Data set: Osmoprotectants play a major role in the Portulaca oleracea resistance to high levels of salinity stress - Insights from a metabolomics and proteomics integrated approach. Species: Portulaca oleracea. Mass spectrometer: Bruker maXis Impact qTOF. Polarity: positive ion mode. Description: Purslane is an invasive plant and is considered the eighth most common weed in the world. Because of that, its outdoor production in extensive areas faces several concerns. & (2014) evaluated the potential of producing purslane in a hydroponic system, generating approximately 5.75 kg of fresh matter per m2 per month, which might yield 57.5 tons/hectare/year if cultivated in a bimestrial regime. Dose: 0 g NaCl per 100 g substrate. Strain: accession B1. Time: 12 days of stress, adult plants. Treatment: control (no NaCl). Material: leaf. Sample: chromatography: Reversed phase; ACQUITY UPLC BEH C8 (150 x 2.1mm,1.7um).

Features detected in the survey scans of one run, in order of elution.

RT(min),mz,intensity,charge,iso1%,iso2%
1.46,299.258,1.2e3,-,-,-
1.46,954.684,8.2e2,-,-,-
1.46,308.194,8.0e2,-,-,-
1.46,297.880,7.8e2,-,-,-
1.47,567.419,1.0e3,-,-,-
1.48,663.454,7.8e2,-,-,-
1.48,393.283,1.9e3,-,-,-
1.48,599.410,1.4e3,-,-,-
1.48,331.924,9.8e2,-,-,-
1.48,739.539,9.7e2,-,-,-
1.49,631.436,1.1e3,-,-,-
1.49,415.268,1.0e3,-,-,-
1.49,650.438,9.0e2,-,-,-
1.49,897.143,8.8e2,-,-,-
1.50,838.599,9.6e2,-,-,-
1.51,748.474,1.2e3,-,-,-
1.51,354.283,7.8e2,-,-,-
1.52,1333.541,8.2e2,-,-,-
1.52,867.619,8.1e2,-,-,-
1.53,369.384,1.3e3,-,-,-
1.53,827.524,1.2e3,-,-,-
1.53,1333.139,1.1e3,-,-,-
1.53,790.524,1.2e3,1,71,-
1.53,393.293,1.1e3,-,-,-
1.53,486.306,9.2e2,-,-,-
1.53,296.302,9.0e2,-,-,-
1.53,378.900,8.8e2,-,-,-
1.53,896.641,8.1e2,-,-,-
1.54,826.524,1.2e3,-,-,-
1.55,304.896,1.5e3,-,-,-
1.55,827.494,1.4e3,-,-,-
1.55,696.480,9.9e2,-,-,-
1.56,337.308,1.1e3,-,-,-
1.56,822.535,9.0e2,-,-,-
1.56,397.272,8.7e2,-,-,-
1.56,745.457,8.6e2,-,-,-
1.56,780.556,8.1e2,-,-,-
1.57,678.469,1.2e3,-,-,-
1.57,810.526,9.6e2,-,-,-
1.58,680.483,1.1e3,-,-,-
1.58,372.319,1.2e3,-,-,-
1.58,700.840,9.6e2,-,-,-
1.58,363.311,8.6e2,-,-,-
1.58,299.161,8.1e2,-,-,-
1.59,845.480,1.4e3,-,-,-
1.59,482.405,1.2e3,-,-,-
1.59,797.580,8.0e2,-,-,-
1.60,743.437,1.8e3,-,-,-
1.60,438.378,1.2e3,-,-,-
1.60,377.326,1.1e3,-,-,-
1.60,301.211,9.5e2,-,-,-
1.61,431.241,9.8e2,-,-,-
1.62,681.493,1.0e3,-,-,-
1.63,299.258,8.8e2,-,-,-
1.63,345.141,8.8e2,-,-,-
1.63,284.957,1.7e3,-,-,-
1.63,828.537,1.5e3,-,-,-
1.63,539.299,1.3e3,-,-,-
1.63,809.572,8.1e2,-,-,-
1.63,468.390,7.9e2,-,-,-
1.64,808.556,1.2e3,-,-,-
1.64,324.153,7.8e2,-,-,-
1.65,570.385,1.7e3,-,-,-
1.65,331.285,1.3e3,-,-,-
1.65,313.274,1.2e3,-,-,-
1.65,868.120,8.8e2,-,-,-
1.66,329.005,1.5e3,-,-,-
1.66,831.519,1.2e3,-,-,-
1.66,524.369,8.7e2,-,-,-
1.67,369.241,1.2e3,-,-,-
1.67,812.544,9.8e2,-,-,-
1.67,781.058,8.2e2,-,-,-
1.67,357.300,7.8e2,-,-,-
1.68,604.436,1.1e3,-,-,-
1.68,832.526,1.0e3,-,-,-
1.68,826.564,9.9e2,-,-,-
1.68,300.895,8.7e2,-,-,-
1.71,379.281,1.2e3,-,-,-
1.71,585.419,1.1e3,-,-,-
1.71,827.472,8.9e2,-,-,-
1.72,807.544,1.1e3,-,-,-
1.72,436.278,9.5e2,-,-,-
1.72,371.227,9.3e2,-,-,-
1.72,758.885,8.7e2,-,-,-
1.72,752.038,8.6e2,-,-,-
1.72,324.153,7.9e2,-,-,-
1.73,441.298,1.7e3,-,-,-
1.73,789.516,1.1e3,-,-,-
1.73,424.282,8.6e2,-,-,-
1.73,957.572,8.1e2,-,-,-
1.73,308.193,9.3e2,-,-,-
1.73,662.147,8.7e2,-,-,-
1.74,489.807,1.4e3,-,-,-
1.74,408.308,1.1e3,-,-,-
1.74,663.454,1.0e3,-,-,-
1.74,627.460,9.0e2,-,-,-
1.74,322.915,8.5e2,-,-,-
1.74,300.898,7.8e2,-,-,-
1.75,339.344,1.3e3,-,-,-
1.76,838.599,1.2e3,2,77,-
1.77,505.853,9.8e2,-,-,-
1.77,343.189,8.1e2,-,-,-
1.77,599.444,1.2e3,-,-,-
1.77,624.411,1.1e3,-,-,-
1.77,868.120,9.8e2,-,-,-
1.77,780.558,8.6e2,-,-,-
1.78,640.385,1.7e3,1,47,-
1.79,520.354,1.4e3,-,-,-
1.80,815.530,1.1e3,-,-,-
1.80,599.411,7.8e2,-,-,-
1.82,830.553,1.4e3,1,53,-
1.82,867.620,8.8e2,-,-,-
1.83,345.135,1.2e3,-,-,-
1.83,300.204,8.1e2,-,-,-
1.84,788.543,1.0e3,-,-,-
1.84,438.379,8.4e2,-,-,-
1.85,814.558,1.0e3,-,-,-
1.86,330.176,8.2e2,-,-,-
1.86,758.883,8.0e2,-,-,-
1.87,738.506,1.6e3,-,-,-
1.87,730.466,7.9e2,-,-,-
1.87,810.080,7.8e2,-,-,-
1.87,816.927,7.8e2,-,-,-
1.88,356.909,1.5e3,-,-,-
1.88,868.124,8.1e2,-,-,-
1.88,925.661,8.0e2,-,-,-
1.89,664.464,8.9e2,-,-,-
1.90,368.426,1.3e3,-,-,-
1.91,437.187,9.1e2,-,-,-
1.91,468.389,8.8e2,-,-,-
1.92,739.539,8.6e2,-,-,-
1.92,858.539,8.2e2,-,-,-
1.92,397.272,1.4e3,-,-,-
1.92,813.513,1.2e3,-,-,-
1.92,360.321,8.5e2,-,-,-
1.93,359.317,1.8e3,-,-,-
1.93,341.305,1.1e3,-,-,-
1.93,301.212,1.0e3,-,-,-
1.94,325.201,1.2e3,-,-,-
1.94,345.137,8.6e2,-,-,-
1.95,439.341,1.5e3,-,-,-
1.95,382.302,1.3e3,-,-,-
1.95,700.843,8.3e2,-,-,-
1.95,294.879,8.2e2,-,-,-
1.95,720.190,8.1e2,-,-,-
1.96,984.203,9.6e2,-,-,-
1.96,332.294,8.1e2,-,-,-
1.97,471.795,1.0e3,-,-,-
1.97,797.580,8.4e2,-,-,-
1.97,868.122,7.8e2,-,-,-
1.97,526.429,8.5e2,-,-,-
1.97,436.278,8.0e2,-,-,-
1.98,388.255,1.3e3,-,-,-
1.98,432.333,1.0e3,-,-,-
1.99,489.806,1.3e3,-,-,-
1.99,297.242,1.3e3,-,-,-
1.99,816.578,9.9e2,1,62,-
1.99,322.916,8.4e2,-,-,-
2.00,845.502,1.5e3,1,56,-
2.00,840.547,1.2e3,-,-,-
2.01,308.194,8.7e2,-,-,-
2.02,299.163,1.0e3,-,-,-
2.02,926.162,8.3e2,-,-,-
2.02,604.835,8.0e2,-,-,-
2.02,495.832,1.2e3,-,-,-
2.03,790.520,1.4e3,-,-,-
2.03,715.430,1.0e3,-,-,-
2.03,664.464,8.4e2,-,-,-
2.03,339.342,7.8e2,-,-,-
2.04,336.327,1.2e3,-,-,-
2.04,424.896,1.2e3,-,-,-
2.04,693.451,1.1e3,-,-,-
2.05,587.358,1.2e3,-,-,-
2.05,751.536,9.7e2,-,-,-
2.05,345.133,9.5e2,-,-,-
2.06,362.926,1.3e3,-,-,-
2.06,861.476,1.2e3,-,-,-
2.06,473.830,9.7e2,-,-,-
2.06,310.201,9.5e2,-,-,-
2.07,967.578,1.7e3,-,-,-
2.07,482.405,1.2e3,-,-,-
2.07,599.410,8.8e2,-,-,-
2.09,839.494,1.1e3,-,-,-
2.10,803.544,1.3e3,-,-,-
2.10,310.311,8.2e2,-,-,-
2.11,571.472,1.6e3,-,-,-
2.11,968.583,1.4e3,-,-,-
2.11,325.310,1.2e3,-,-,-
2.11,838.598,8.6e2,-,-,-
2.11,925.659,7.9e2,-,-,-
2.12,765.467,1.4e3,-,-,-
2.12,955.185,1.3e3,-,-,-
2.12,960.295,1.2e3,-,-,-
2.12,408.314,9.2e2,-,-,-
2.12,1030.538,1.2e3,-,-,-
2.12,991.503,1.2e3,-,-,-
2.12,572.476,9.6e2,-,-,-
2.12,308.193,9.6e2,-,-,-
2.12,1045.534,8.2e2,-,-,-
2.13,971.534,1.7e3,1,56,-
2.13,960.349,1.5e3,1,66,-
2.13,1017.528,1.0e3,-,-,-
2.13,861.558,9.8e2,-,-,-
2.13,1102.501,9.0e2,-,-,-
2.13,955.067,9.0e2,-,-,-
2.14,463.378,1.7e3,-,-,-
2.14,1111.513,1.5e3,1,68,-
2.14,1163.531,1.4e3,1,64,-
2.14,1080.522,1.4e3,1,58,-
2.14,961.044,1.3e3,-,-,-
2.14,464.381,1.0e3,-,-,-
2.14,1058.488,8.6e2,-,-,-
2.14,313.273,8.0e2,-,-,-
2.15,1043.524,1.8e3,1,70,-
2.15,1021.540,1.8e3,1,58,-
2.15,461.363,1.4e3,-,-,-
2.15,959.907,1.2e3,-,-,-
2.15,966.579,1.1e3,-,-,-
2.15,1126.472,1.1e3,1,77,-
2.15,1231.516,1.0e3,-,-,-
2.15,937.591,9.9e2,-,-,-
2.15,324.153,9.2e2,-,-,-
2.15,495.833,7.8e2,-,-,-
2.16,479.373,1.6e3,-,-,-
2.16,959.286,9.3e2,-,-,-
2.17,990.499,1.2e3,-,-,-
2.17,293.284,9.2e2,-,-,-
2.17,1101.499,1.4e3,-,-,-
2.17,436.278,1.1e3,-,-,-
2.18,739.537,9.3e2,-,-,-
2.19,834.521,1.3e3,-,-,-
2.19,818.555,1.1e3,-,-,-
2.21,435.351,1.2e3,-,-,-
2.21,486.307,8.8e2,-,-,-
2.21,325.202,8.8e2,-,-,-
2.22,714.497,9.6e2,-,-,-
2.22,306.895,9.4e2,-,-,-
2.23,597.488,1.0e3,-,-,-
2.24,299.258,1.1e3,-,-,-
2.24,299.161,9.2e2,-,-,-
2.24,1231.741,7.8e2,-,-,-
2.25,739.428,1.1e3,-,-,-
2.25,310.202,8.4e2,-,-,-
2.25,312.329,8.0e2,-,-,-
2.26,1211.816,1.1e3,-,-,-
2.27,695.466,1.4e3,-,-,-
2.27,312.326,9.2e2,-,-,-
2.27,492.840,8.7e2,-,-,-
2.27,896.642,7.8e2,-,-,-
2.27,331.923,1.3e3,-,-,-
2.27,329.243,9.6e2,-,-,-
2.28,573.487,1.9e3,1,48,-
2.28,1210.813,1.4e3,-,-,-
2.28,767.484,1.3e3,-,-,-
2.28,317.246,1.2e3,-,-,-
2.28,291.267,1.1e3,-,-,-
2.29,935.573,9.8e2,-,-,-
2.29,505.854,9.7e2,-,-,-
2.30,763.531,1.3e3,-,-,-
2.30,836.558,1.2e3,-,-,-
2.30,549.409,9.7e2,-,-,-
2.31,303.304,1.5e3,-,-,-
2.31,308.193,9.1e2,-,-,-
2.31,700.511,8.8e2,-,-,-
2.32,433.332,9.0e2,-,-,-
2.32,720.526,8.7e2,-,-,-
2.32,424.896,8.8e2,-,-,-
2.32,1222.992,8.4e2,-,-,-
2.32,926.164,8.1e2,-,-,-
2.33,284.958,1.5e3,-,-,-
2.33,310.913,1.2e3,-,-,-
2.33,587.357,1.2e3,-,-,-
2.33,681.162,8.7e2,-,-,-
2.34,700.844,8.7e2,-,-,-
2.34,300.898,8.6e2,-,-,-
2.35,816.927,1.1e3,-,-,-
2.35,550.630,8.4e2,-,-,-
2.36,304.896,1.6e3,-,-,-
2.36,300.202,1.0e3,-,-,-
2.36,494.565,8.2e2,-,-,-
2.37,438.379,1.1e3,-,-,-
2.37,719.857,7.7e2,3,151,-
2.37,758.884,8.2e2,-,-,-
2.38,533.414,1.2e3,-,-,-
2.38,567.419,9.0e2,-,-,-
2.38,795.502,7.8e2,-,-,-
2.39,1029.573,1.4e3,1,70,-
2.39,783.502,1.2e3,-,-,-
2.39,1097.558,1.0e3,-,-,-
2.39,592.423,9.9e2,-,-,-
2.40,607.392,1.6e3,-,-,-
2.40,459.363,1.6e3,-,-,-
2.40,591.418,1.6e3,-,-,-
2.40,345.258,1.6e3,-,-,-
2.40,476.366,1.3e3,-,-,-
2.40,389.135,9.9e2,-,-,-
2.40,897.143,8.2e2,-,-,-
2.40,797.578,7.8e2,-,-,-
2.41,600.450,1.4e3,-,-,-
2.41,751.535,8.4e2,-,-,-
2.42,599.446,1.5e3,-,-,-
2.42,836.275,8.7e2,-,-,-
2.42,857.514,1.4e3,-,-,-
2.42,925.662,1.0e3,-,-,-
2.42,420.320,1.0e3,-,-,-
2.43,356.910,1.5e3,-,-,-
2.43,429.314,1.2e3,-,-,-
2.43,836.536,1.1e3,-,-,-
2.43,326.306,9.7e2,-,-,-
2.43,758.550,8.8e2,-,-,-
2.44,771.501,8.0e2,-,-,-
2.44,300.895,7.8e2,-,-,-
2.45,306.895,9.2e2,-,-,-
2.45,354.284,9.0e2,-,-,-
2.46,362.926,1.2e3,-,-,-
2.47,693.446,1.4e3,-,-,-
2.47,312.326,1.3e3,-,-,-
2.47,433.331,8.4e2,-,-,-
2.47,458.272,1.1e3,-,-,-
2.47,671.464,1.1e3,-,-,-
2.47,758.473,9.7e2,-,-,-
2.47,838.598,9.0e2,2,94,-
2.48,862.571,1.7e3,-,-,-
2.48,936.495,1.2e3,-,-,-
2.48,868.506,1.0e3,-,-,-
2.48,715.427,8.9e2,-,-,-
2.49,672.470,8.2e2,-,-,-
2.50,987.602,8.0e2,-,-,-
2.51,809.577,1.1e3,-,-,-
2.51,863.574,1.0e3,-,-,-
2.51,690.499,9.6e2,-,-,-
2.52,471.796,1.5e3,-,-,-
2.52,322.915,1.1e3,-,-,-
2.52,766.546,8.9e2,-,-,-
2.52,442.302,8.7e2,-,-,-
2.52,698.484,8.6e2,-,-,-
2.53,324.154,1.2e3,-,-,-
2.53,829.450,1.1e3,-,-,-
2.53,769.501,8.8e2,-,-,-
2.55,820.594,1.6e3,-,-,-
2.55,918.471,1.5e3,-,-,-
2.55,697.480,1.4e3,-,-,-
2.55,797.829,1.4e3,-,-,-
2.55,1001.478,1.3e3,-,-,-
2.55,719.462,1.3e3,-,-,-
2.55,599.504,1.2e3,-,-,-
2.55,797.243,1.2e3,-,-,-
2.55,896.436,1.2e3,-,-,-
2.56,927.477,1.6e3,1,64,-
2.56,802.526,1.0e3,1,76,-
2.56,1343.908,9.4e2,-,-,-
2.57,1069.463,1.2e3,-,-,-
2.57,433.332,1.0e3,-,-,-
2.57,940.447,1.0e3,-,-,-
2.57,964.422,9.3e2,1,83,-
2.57,1017.444,9.0e2,-,-,-
2.57,839.494,8.3e2,-,-,-
2.57,758.542,8.2e2,-,-,-
2.57,371.228,8.0e2,-,-,-
2.57,995.463,7.8e2,-,-,-
2.57,793.878,1.5e3,-,-,-
2.57,793.963,1.4e3,-,-,-
2.57,728.523,1.2e3,-,-,-
2.57,821.598,1.2e3,-,-,-
2.57,359.316,9.7e2,-,-,-
2.57,1002.482,9.2e2,-,-,-
2.58,793.991,1.7e3,-,-,-
2.58,793.134,1.6e3,-,-,-
2.58,797.924,1.6e3,-,-,-
2.58,792.868,1.5e3,-,-,-
2.58,793.220,1.5e3,1,72,-
2.58,867.511,1.5e3,-,-,-
2.58,939.450,1.5e3,1,70,-
2.58,758.886,1.3e3,-,-,-
2.58,333.243,1.2e3,-,-,-
2.58,798.831,1.2e3,-,-,-
2.58,702.508,1.0e3,-,-,-
2.58,949.459,9.7e2,-,-,-
2.58,313.275,9.0e2,-,-,-
2.59,828.445,1.5e3,-,-,-
2.59,427.359,1.4e3,-,-,-
2.59,663.454,1.2e3,-,-,-
2.59,744.553,1.2e3,-,-,-
2.59,757.525,1.1e3,-,-,-
2.59,806.574,1.1e3,-,-,-
2.59,897.439,1.0e3,-,-,-
2.60,289.288,1.9e3,-,-,-
2.60,463.378,1.8e3,1,41,-
2.60,337.273,1.7e3,-,-,-
2.60,372.320,1.2e3,-,-,-
2.60,798.071,1.1e3,-,-,-
2.60,1344.915,8.6e2,-,-,-
2.61,926.163,8.1e2,-,-,-
2.62,947.727,8.2e2,-,-,-
2.62,816.923,7.8e2,-,-,-
2.62,765.465,1.5e3,-,-,-
2.62,897.144,1.0e3,-,-,-
2.63,878.578,1.0e3,-,-,-
2.63,297.279,8.5e2,-,-,-
2.64,954.683,1.0e3,-,-,-
